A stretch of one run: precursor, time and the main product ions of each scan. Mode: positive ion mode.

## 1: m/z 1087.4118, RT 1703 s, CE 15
HIGH (over 50%): 434.4113 480.0558 536.0703 541.7065 646.0259 692.8971 781.6008 840.5594 881.3176 1068.1730 1070.3416 1083.6732 | MID (10 to 50%): 719.2803 867.1428

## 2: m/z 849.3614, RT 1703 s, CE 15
HIGH (over 50%): 282.0523 319.1432 341.0231 427.7123 472.9928 476.9960 479.1893 493.0082 551.6319 569.2375 633.7545 825.5934 832.2843 834.2507

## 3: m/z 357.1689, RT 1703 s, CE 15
HIGH (over 50%): 268.2986 | MID (10 to 50%): 91.0543 268.3040 269.3049 | LOW (up to 10%): 90.0455 232.2649 237.2244 269.2025 269.2982 313.9442 323.2721 342.9609 345.3351

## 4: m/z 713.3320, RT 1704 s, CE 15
HIGH (over 50%): 239.0031 | MID (10 to 50%): 240.0033 313.0207 314.0209 315.0367 355.0655 356.0658 357.0683 357.0823 475.1598 593.2372 | LOW (up to 10%): 240.9988 358.0818 476.1614

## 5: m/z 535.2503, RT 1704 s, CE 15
HIGH (over 50%): 179.0014 255.0318 281.0507 | MID (10 to 50%): 147.0658 253.0150 253.0213 256.0312 282.0502 295.2186 297.0780 326.9638 | LOW (up to 10%): 194.9949 265.0178 415.0282

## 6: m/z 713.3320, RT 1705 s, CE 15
HIGH (over 50%): 239.0050 355.0685 | MID (10 to 50%): 240.0062 313.0197 314.0211 315.0339 355.0618 356.0651 357.0654 357.0816 373.0767 473.1412 475.1603 593.2399

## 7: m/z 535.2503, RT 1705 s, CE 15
HIGH (over 50%): 253.0161 255.0333 281.0507 | MID (10 to 50%): 147.0652 178.9996 179.9984 194.9967 248.9840 256.0329 282.0499 283.0492 297.0800 326.9667 503.1121

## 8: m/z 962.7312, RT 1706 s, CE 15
HIGH (over 50%): 962.7251 962.7419 | MID (10 to 50%): 97.9865 98.1358 109.1239 117.1059 158.9154 199.8493 475.8323 562.6540 564.5378 685.5174 865.4491 928.1937

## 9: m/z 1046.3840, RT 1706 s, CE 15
HIGH (over 50%): 891.2507 892.2507 893.2510 | MID (10 to 50%): 135.0634 223.0943 893.2690 894.2467 1011.3506 1012.3416 1013.3440 1046.3807 | LOW (up to 10%): 161.0772 774.1815 1012.3618

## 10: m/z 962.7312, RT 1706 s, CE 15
HIGH (over 50%): 962.7315 | MID (10 to 50%): 550.7076 | LOW (up to 10%): 117.0933 193.9904 280.7764 308.9033 472.4835 557.9432 587.9823 778.8835 810.2837 835.0828 882.1373 944.2054

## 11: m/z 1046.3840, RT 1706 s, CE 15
HIGH (over 50%): 891.2524 892.2527 893.2548 | MID (10 to 50%): 61.9926 135.0624 773.1705 883.3990 894.2438 1011.3373 1011.3542 1012.3522 1013.3438 1013.3593 1046.3943

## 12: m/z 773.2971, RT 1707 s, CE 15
HIGH (over 50%): 91.0936 159.0616 229.9839 327.0839 335.8291 372.9774 375.0003 413.0160 | MID (10 to 50%): 57.9877 75.9485 145.0961 298.9686 414.0188 491.0663

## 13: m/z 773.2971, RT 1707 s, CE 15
HIGH (over 50%): 100.1178 375.0052 415.0345 | MID (10 to 50%): 159.0591 161.0777 223.0911 300.7681 413.0118 414.0205 451.0309 611.1609 653.2104 654.1990 655.1921

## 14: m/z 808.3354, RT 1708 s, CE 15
HIGH (over 50%): 375.0015 653.2035 | MID (10 to 50%): 161.0766 223.0938 298.9714 376.0014 413.0141 415.0316 416.0305 493.0760 533.1135 654.2079 773.2977 774.3002

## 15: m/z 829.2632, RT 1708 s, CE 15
HIGH (over 50%): 829.2625 | MID (10 to 50%): 78.8940 190.9328 205.9667 377.0026 515.7086 516.8447 550.6327 553.0999 651.7144 775.2991 813.6523 | LOW (up to 10%): 137.0566 494.4335

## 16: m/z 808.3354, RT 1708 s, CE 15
HIGH (over 50%): 375.0013 376.0027 415.0335 653.2058 654.2072 773.2996 | MID (10 to 50%): 161.0772 223.0931 298.9708 413.0190 416.0346 493.0772 655.2062 774.2993

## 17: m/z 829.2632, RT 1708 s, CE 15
HIGH (over 50%): 829.2653 | MID (10 to 50%): 761.5228 | LOW (up to 10%): 256.0288 297.0648 374.9758 376.9961 397.1563 417.0280 449.2998 606.3579 633.0402 646.9205 772.2856 774.1335

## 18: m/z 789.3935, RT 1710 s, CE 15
HIGH (over 50%): 375.0008 415.0283 416.0303 653.2038 | MID (10 to 50%): 94.0690 223.0918 298.9713 299.9801 413.0148 417.0257 426.5074 457.6605 655.2028 773.3062

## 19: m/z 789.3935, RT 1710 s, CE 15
HIGH (over 50%): 135.0633 375.0023 607.9302 611.1540 653.2048 | MID (10 to 50%): 266.1402 298.9702 415.0329 417.0318 452.0328 615.0747 691.1843 773.3097 778.2743

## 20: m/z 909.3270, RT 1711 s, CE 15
HIGH (over 50%): 89.9846 210.0542 376.9473 526.9949 617.9889 823.0819 842.1779 892.4220 | MID (10 to 50%): 135.0623 145.1109 238.7687 284.2626 506.1045 544.0687

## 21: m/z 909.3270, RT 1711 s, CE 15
HIGH (over 50%): 135.0616 303.3019 | MID (10 to 50%): 135.0560 136.0662 160.8143 183.0602 269.2468 370.8792 406.7323 462.6660 516.1296 571.4517 892.2484 892.4033

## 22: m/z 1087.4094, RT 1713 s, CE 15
HIGH (over 50%): 79.0708 294.7264 433.8916 481.7736 488.5435 909.4446 938.6818 1048.3862 1051.1743 1057.5917 1068.6608 1072.9213 1087.3994 | MID (10 to 50%): 69.0519

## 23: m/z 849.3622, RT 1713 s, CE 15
HIGH (over 50%): 135.0632 154.1580 303.1909 351.8639 833.2695 | MID (10 to 50%): 164.0193 448.9470 491.3102 497.8896 504.8622 571.2897 607.5797 622.0165 636.8295

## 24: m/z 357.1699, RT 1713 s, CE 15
HIGH (over 50%): 268.2996 | MID (10 to 50%): 91.0553 269.3045 312.7844 | LOW (up to 10%): 106.9802 148.1162 179.0334 194.9592 214.7516 221.8334 285.3525 296.9181 340.1762 342.9592

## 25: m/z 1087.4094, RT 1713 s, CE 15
HIGH (over 50%): 108.1059 1070.3424 | MID (10 to 50%): 100.0303 146.0101 314.3521 506.2087 825.5101 925.5859 1006.2382 1030.9664 1032.1029 1045.6279 1057.2723 1072.2961

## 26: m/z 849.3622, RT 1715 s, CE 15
HIGH (over 50%): 135.0612 551.0280 | MID (10 to 50%): 121.0488 143.8686 372.9112 448.9457 449.9435 472.9895 489.0187 508.9850 551.5016 732.5777 832.2988 834.2706

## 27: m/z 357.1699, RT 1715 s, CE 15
HIGH (over 50%): 268.3009 | MID (10 to 50%): 91.0546 | LOW (up to 10%): 58.0660 126.0981 204.0416 216.1285 252.9442 268.2388 268.7813 269.3034 305.7946 312.9515 316.0062 327.0024

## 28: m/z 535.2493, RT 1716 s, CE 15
HIGH (over 50%): 179.0014 253.0170 255.0317 281.0510 | MID (10 to 50%): 147.0658 207.0329 221.0852 282.0512 283.0478 297.0783 326.9656 341.0150 415.0372 417.7671

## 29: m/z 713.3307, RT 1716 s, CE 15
HIGH (over 50%): 239.0038 313.0197 355.0650 357.0798 | MID (10 to 50%): 237.2089 240.0027 252.9855 314.0232 315.0353 353.0498 356.0676 359.0823 475.1593 476.1600

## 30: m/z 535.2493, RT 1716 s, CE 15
HIGH (over 50%): 179.0003 281.0501 | MID (10 to 50%): 147.0636 253.0155 255.0320 255.0369 256.0342 265.0195 282.0515 291.8403 298.0785 326.9644 415.0349 503.1091

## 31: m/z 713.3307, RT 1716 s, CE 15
HIGH (over 50%): 239.0033 | MID (10 to 50%): 240.0044 241.0012 313.0177 315.0300 315.0359 355.0656 356.0672 357.0779 | LOW (up to 10%): 316.0355 353.0499 357.0888 358.0892 595.2302

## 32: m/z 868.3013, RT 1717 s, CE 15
HIGH (over 50%): 448.9463 449.9480 490.9938 491.9968 492.9984 611.0882 612.0857 834.2695 | MID (10 to 50%): 434.9697 551.0258 593.0768 613.0834 833.2717 835.2628

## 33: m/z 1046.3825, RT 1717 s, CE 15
HIGH (over 50%): 891.2512 892.2548 893.2531 | MID (10 to 50%): 72.9208 135.0634 186.2184 202.9553 771.1605 892.2292 894.2435 1011.3442 1012.3475 1013.3413 1046.3723

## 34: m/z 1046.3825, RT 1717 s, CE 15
HIGH (over 50%): 891.2501 892.2542 893.2528 | MID (10 to 50%): 121.0471 135.0627 161.0784 223.0941 773.1503 894.2495 1011.3367 1011.3566 1012.3474 1013.3483 1046.3911

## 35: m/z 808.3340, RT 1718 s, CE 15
HIGH (over 50%): 375.0012 415.0332 653.2044 | MID (10 to 50%): 223.0928 298.9695 376.0022 413.0176 416.0334 493.0792 494.0799 654.2058 655.2022 773.2975 774.2975

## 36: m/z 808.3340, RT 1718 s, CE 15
HIGH (over 50%): 375.0014 415.0309 653.2017 | MID (10 to 50%): 161.0782 223.0919 298.9691 376.0021 376.9999 413.0177 493.0793 654.2040 655.2021 773.2960 775.2991

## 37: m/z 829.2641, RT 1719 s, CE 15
HIGH (over 50%): 829.2610 | MID (10 to 50%): 56.0252 62.0847 81.0092 190.1547 199.9297 292.8215 379.1875 390.9184 626.3947 632.1221 669.7162 825.3710 829.2744

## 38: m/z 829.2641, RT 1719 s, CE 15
HIGH (over 50%): 829.2658 | MID (10 to 50%): 290.2809 351.6930 425.2631 | LOW (up to 10%): 272.2704 486.2861 510.2366 616.7123 655.7324 665.9755 755.5034 773.1376 777.1332 778.0397

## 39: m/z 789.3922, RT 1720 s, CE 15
HIGH (over 50%): 375.0040 | MID (10 to 50%): 202.1635 210.0787 298.9693 299.9742 313.9875 376.0042 392.9815 413.0187 453.0444 494.0862 592.2947 653.1941 774.2927

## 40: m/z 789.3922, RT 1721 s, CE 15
HIGH (over 50%): 190.1666 265.1382 415.0323 417.0362 533.1024 653.1974 654.1997 773.2825 | MID (10 to 50%): 163.9447 223.0923 375.0068 415.0425 709.4370 773.2949

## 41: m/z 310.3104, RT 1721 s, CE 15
HIGH (over 50%): 84.9717 90.9100 142.1206 193.0168 193.9785 194.9543 252.9427 | MID (10 to 50%): 128.1069 208.0843 209.0091 240.9992 252.9505 254.8080 302.2866

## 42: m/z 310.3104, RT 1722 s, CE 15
HIGH (over 50%): 208.9662 246.8125 | MID (10 to 50%): 72.0452 137.1318 180.9434 239.0056 240.9602 252.9436 268.2661 268.9777 269.0184 310.3112 | LOW (up to 10%): 92.0555 239.9679

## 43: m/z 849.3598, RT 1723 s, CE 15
HIGH (over 50%): 294.2987 | MID (10 to 50%): 52.9799 64.9083 90.8700 97.9838 121.0455 135.0621 276.8093 370.3605 552.4326 565.5640 681.9868 727.8425 775.2968

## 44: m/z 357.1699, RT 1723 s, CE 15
HIGH (over 50%): 268.2999 | MID (10 to 50%): 91.0543 269.2978 | LOW (up to 10%): 179.0023 195.1413 224.9844 230.1337 268.3300 282.9078 284.2585 328.9481 337.7598 342.9603 343.9565

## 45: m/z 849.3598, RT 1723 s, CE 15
HIGH (over 50%): 135.0642 163.1870 422.0141 736.9783 833.2473 | MID (10 to 50%): 136.0616 272.7538 333.1659 453.8305 461.7906 509.9859 552.0317 772.0525 834.2783

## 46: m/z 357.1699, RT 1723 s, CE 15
HIGH (over 50%): 268.2999 337.2273 | MID (10 to 50%): 91.0542 | LOW (up to 10%): 65.0377 81.0694 177.1924 251.1974 298.9181 315.0144 326.9665 334.7515 342.2468 342.9618 343.9630

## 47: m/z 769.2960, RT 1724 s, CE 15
HIGH (over 50%): 256.9503 430.9144 769.3014 | MID (10 to 50%): 55.0321 56.0807 79.8826 84.8651 85.0438 116.8693 123.0455 148.0669 212.2651 225.1802 654.4605

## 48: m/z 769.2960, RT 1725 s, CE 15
HIGH (over 50%): 769.2974 | MID (10 to 50%): 91.0676 310.3708 329.1792 345.8397 375.0051 | LOW (up to 10%): 315.1582 408.4843 482.3278 487.2331 509.5226 662.4040 686.2452 711.3822

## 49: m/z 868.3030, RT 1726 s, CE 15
HIGH (over 50%): 448.9483 490.9933 491.9951 612.0840 833.2605 | MID (10 to 50%): 373.9139 492.9887 611.0797 611.0950 613.0891 834.2655 835.2676 851.2822 852.2742

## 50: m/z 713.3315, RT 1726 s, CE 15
HIGH (over 50%): 239.0040 313.0196 355.0659 | MID (10 to 50%): 240.0034 241.0023 314.0186 315.0358 357.0658 357.0833 358.0821 475.1602 | LOW (up to 10%): 315.0155 353.0497 593.2397

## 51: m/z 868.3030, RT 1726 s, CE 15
HIGH (over 50%): 490.9939 | MID (10 to 50%): 372.9139 448.9460 449.9491 450.9456 492.0005 611.0845 612.0861 613.0861 731.1838 833.2672 834.2621 852.2674 868.3018

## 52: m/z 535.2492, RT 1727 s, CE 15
HIGH (over 50%): 281.0500 | MID (10 to 50%): 147.0665 149.0445 179.0007 221.0809 253.0150 255.0312 265.0186 282.0525 283.0489 326.9641 | LOW (up to 10%): 207.8242 255.0385 297.0772

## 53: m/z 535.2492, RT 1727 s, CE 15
HIGH (over 50%): 281.0508 | MID (10 to 50%): 147.0657 179.0007 180.0014 253.0164 255.0343 265.0189 282.0509 283.0518 326.9654 341.0200 415.0374 | LOW (up to 10%): 256.0327 297.0827

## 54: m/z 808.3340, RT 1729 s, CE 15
HIGH (over 50%): 375.0010 653.2047 | MID (10 to 50%): 161.0776 223.0936 298.9719 376.0043 413.0185 414.0165 415.0338 451.0343 493.0794 654.2056 773.2983 774.2979

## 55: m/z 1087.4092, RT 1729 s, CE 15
HIGH (over 50%): 1087.4010 | MID (10 to 50%): 373.9019 466.8539 483.3463 489.1416 641.2236 811.0075 913.5674 917.6899 923.5674 942.8350 1001.6458 1049.3972 1069.5405

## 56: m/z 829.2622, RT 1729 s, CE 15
HIGH (over 50%): 829.2664 | MID (10 to 50%): 180.8270 | LOW (up to 10%): 159.0608 178.1139 217.1422 219.1747 223.0942 298.6716 377.9911 503.3970 522.6501 552.3715 605.6373 787.4769

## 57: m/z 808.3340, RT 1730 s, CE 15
HIGH (over 50%): 375.0018 415.0316 653.2017 | MID (10 to 50%): 223.0946 298.9725 376.9987 413.0216 493.0791 533.1134 653.2125 654.2041 773.2934 774.2981 775.2919

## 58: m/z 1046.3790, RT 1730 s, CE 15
HIGH (over 50%): 891.2513 892.2534 893.2576 | MID (10 to 50%): 135.0625 161.0759 223.0939 771.1558 894.2443 1011.3436 1012.3571 1013.3392 1046.3845 | LOW (up to 10%): 159.0619 1013.3625

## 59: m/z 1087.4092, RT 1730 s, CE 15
HIGH (over 50%): 388.9817 699.6917 1026.5122 1070.5057 1071.3180 | MID (10 to 50%): 135.0610 135.0662 612.8438 799.6388 930.0728 966.2718 1013.0607 1026.9127 1063.9048

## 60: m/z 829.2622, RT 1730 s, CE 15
HIGH (over 50%): 829.2631 | MID (10 to 50%): 102.0897 136.1197 262.7940 454.0281 534.1122 558.3905 564.8663 775.1248 781.5696 806.4682 812.4845 816.2357 827.5651

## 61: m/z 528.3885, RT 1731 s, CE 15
HIGH (over 50%): 181.0131 475.3400 493.3538 | MID (10 to 50%): 104.9841 120.9757 122.9922 138.9876 199.0223 223.0602 272.9352 273.9416 375.2764 393.2863 476.3462

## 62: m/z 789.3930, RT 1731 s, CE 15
HIGH (over 50%): 375.0051 413.0147 414.0202 415.0367 653.2039 | MID (10 to 50%): 223.0920 298.9698 373.9888 376.0016 416.0397 462.9066 656.1186 720.8405 773.2968

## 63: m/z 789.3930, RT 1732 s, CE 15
HIGH (over 50%): 135.0614 225.1128 252.9825 298.9707 374.9991 375.0057 376.9980 415.0318 629.3494 653.2051 653.2170 773.2932 | MID (10 to 50%): 533.1119 634.0161

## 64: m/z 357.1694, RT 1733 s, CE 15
HIGH (over 50%): 268.3001 | MID (10 to 50%): 66.0973 78.9380 91.0537 207.9561 | LOW (up to 10%): 51.0391 90.9213 94.0147 148.1021 164.0314 205.8379 303.9757 308.0548 342.9626

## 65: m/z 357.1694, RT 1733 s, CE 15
HIGH (over 50%): 268.3004 | MID (10 to 50%): 91.0521 91.0565 269.3049 | LOW (up to 10%): 84.9528 130.9801 137.0107 192.9471 222.2756 239.9527 247.1348 264.9860 303.2159 340.8025

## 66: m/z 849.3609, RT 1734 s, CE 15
HIGH (over 50%): 50.9090 50.9778 107.9418 135.0629 487.2363 780.7563 832.2913 833.2621 | MID (10 to 50%): 99.1373 113.0150 229.0503 374.1982 401.2396 836.1946

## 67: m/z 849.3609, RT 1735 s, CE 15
HIGH (over 50%): 147.9547 | MID (10 to 50%): 59.9143 135.0634 137.0597 207.0828 287.0883 389.9114 460.2617 475.0027 558.3742 571.0204 832.2866 833.2868 834.5843

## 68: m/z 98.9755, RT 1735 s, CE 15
HIGH (over 50%): 52.6591 70.5514

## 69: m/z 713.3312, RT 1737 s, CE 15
HIGH (over 50%): 239.0038 355.0658 | MID (10 to 50%): 240.0069 240.9993 313.0195 314.0199 315.0364 356.0690 357.0819 475.1540 | LOW (up to 10%): 207.2337 240.0002 315.0149 353.0490

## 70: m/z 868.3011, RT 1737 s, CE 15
HIGH (over 50%): 448.9456 490.9932 612.0922 833.2646 | MID (10 to 50%): 372.9185 374.9298 448.9546 491.9986 594.0751 611.0837 613.0862 834.2652 835.2614 851.2844

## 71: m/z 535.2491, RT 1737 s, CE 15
HIGH (over 50%): 281.0518 | MID (10 to 50%): 147.0655 178.9980 179.0031 253.0154 255.0319 256.0346 265.0201 282.0498 283.0473 326.9659 341.0191 416.0353 | LOW (up to 10%): 207.0345

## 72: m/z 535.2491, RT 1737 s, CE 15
HIGH (over 50%): 255.0322 281.0508 | MID (10 to 50%): 147.0657 179.0003 253.0160 254.0229 265.0183 282.0522 326.9677 415.0356 416.0421 503.1052 | LOW (up to 10%): 221.0852 283.0471

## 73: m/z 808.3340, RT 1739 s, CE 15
HIGH (over 50%): 375.0010 413.0157 415.0315 653.2047 773.2933 | MID (10 to 50%): 161.0779 223.0920 376.0016 376.9971 416.0318 493.0812 654.2048 655.2031 774.3014

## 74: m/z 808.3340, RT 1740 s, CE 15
HIGH (over 50%): 375.0023 415.0329 653.2048 654.2063 773.2972 774.2966 | MID (10 to 50%): 161.0774 298.9701 376.0019 413.0178 416.0334 451.0308 533.1073 655.2049

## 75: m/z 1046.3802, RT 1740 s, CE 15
HIGH (over 50%): 891.2443 891.2600 892.2531 893.2511 | MID (10 to 50%): 135.0623 156.1889 161.0773 223.0971 357.3600 772.1591 894.2398 1011.3559 1013.3459 1046.3811

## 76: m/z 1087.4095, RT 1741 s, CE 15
HIGH (over 50%): 146.8282 880.3309 | MID (10 to 50%): 53.0754 54.0724 63.0154 89.0731 114.0618 297.0150 879.8461 987.4300 1001.3893 1043.8691 1077.5046 1087.4139

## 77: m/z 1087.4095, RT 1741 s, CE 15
HIGH (over 50%): 233.8874 | MID (10 to 50%): 121.0480 259.1201 391.4734 495.1317 651.2245 664.9604 739.9664 842.7609 905.7259 959.7159 970.2964 990.3382 1087.4150

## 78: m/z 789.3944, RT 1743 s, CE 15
HIGH (over 50%): 161.0782 223.0960 298.9749 451.0392 653.2017 774.2977 | MID (10 to 50%): 121.0456 154.1236 299.9721 375.0002 415.0305 493.0816 654.1959 654.2052

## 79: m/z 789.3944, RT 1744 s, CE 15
HIGH (over 50%): 135.0620 451.0315 535.1162 653.2031 654.2096 | MID (10 to 50%): 121.0453 160.0692 167.1435 375.0012 409.1037 494.0783 533.1048 654.1945 686.9016

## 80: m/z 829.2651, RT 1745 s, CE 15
HIGH (over 50%): 475.2153 829.2696 | MID (10 to 50%): 90.9693 101.9104 104.9180 112.9533 252.9988 265.8799 365.7542 421.6733 429.7835 459.4016 459.5210 552.3865

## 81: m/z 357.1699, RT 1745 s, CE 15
HIGH (over 50%): 268.2997 346.2941 | MID (10 to 50%): 91.0547 133.9022 203.8563 237.2583 269.3027 300.7297 306.9749 312.9509 | LOW (up to 10%): 119.0852 257.3150 314.9247 325.1178

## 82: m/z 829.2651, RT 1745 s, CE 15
HIGH (over 50%): 829.2664 | LOW (up to 10%): 291.2659 392.2513 423.3086 432.9499 481.4526 488.5061 489.2067 571.1920 663.1923 709.3693 721.0172 745.2567 765.5101

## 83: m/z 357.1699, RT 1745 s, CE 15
HIGH (over 50%): 91.0551 268.3000 | MID (10 to 50%): 104.9338 179.0352 269.3022 | LOW (up to 10%): 137.1189 196.9599 235.0447 252.9812 255.8035 258.1431 282.9935 296.9229 329.1190

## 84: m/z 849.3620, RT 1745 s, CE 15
HIGH (over 50%): 174.8456 | MID (10 to 50%): 62.9118 62.9219 69.8830 74.8811 74.8924 75.0620 82.1003 90.9386 143.9183 457.5427 713.3408 832.2862 833.2722

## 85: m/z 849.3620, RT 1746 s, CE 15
HIGH (over 50%): 72.0259 135.0623 537.6500 676.9483 832.2852 833.2664 835.2620 | MID (10 to 50%): 121.0458 432.9640 448.9518 508.3873 542.4408 640.0843 714.4414

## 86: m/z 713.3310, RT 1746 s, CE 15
HIGH (over 50%): 239.0040 313.0186 355.0677 | MID (10 to 50%): 240.0045 315.0356 357.0836 475.1572 | LOW (up to 10%): 241.0034 314.0232 354.0514 356.0700 474.1443 476.1695 594.2404

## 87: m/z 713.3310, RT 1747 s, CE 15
HIGH (over 50%): 239.0033 | MID (10 to 50%): 78.0682 240.0040 313.0210 355.0671 357.0811 593.2352 | LOW (up to 10%): 241.0016 315.0357 316.0352 353.0536 475.1552 475.1630 476.1585

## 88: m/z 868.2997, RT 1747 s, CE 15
HIGH (over 50%): 448.9485 490.9954 491.9965 | MID (10 to 50%): 55.9174 372.9161 449.9468 469.4555 593.0705 611.0933 612.0886 833.2670 834.2660 835.2637 852.2769

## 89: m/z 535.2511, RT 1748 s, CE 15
HIGH (over 50%): 179.0011 255.0333 281.0505 | MID (10 to 50%): 147.0657 180.0016 221.0842 253.0171 254.0161 278.2854 282.0527 282.0623 297.0829 341.0220 417.0283

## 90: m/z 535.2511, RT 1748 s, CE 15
HIGH (over 50%): 179.0016 253.0180 255.0327 281.0503 | MID (10 to 50%): 73.0471 147.0657 180.0007 265.0193 282.0558 283.0451 283.0505 297.0770 326.9657 486.7892

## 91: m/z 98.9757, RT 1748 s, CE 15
HIGH (over 50%): 59.0667 74.9005 75.0329 80.0462 88.9828 | MID (10 to 50%): 63.0133 64.0540 67.0924 74.9800 75.0050 76.1090 76.8872 78.9124 79.0470

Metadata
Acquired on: Waters SYNAPT G2-S
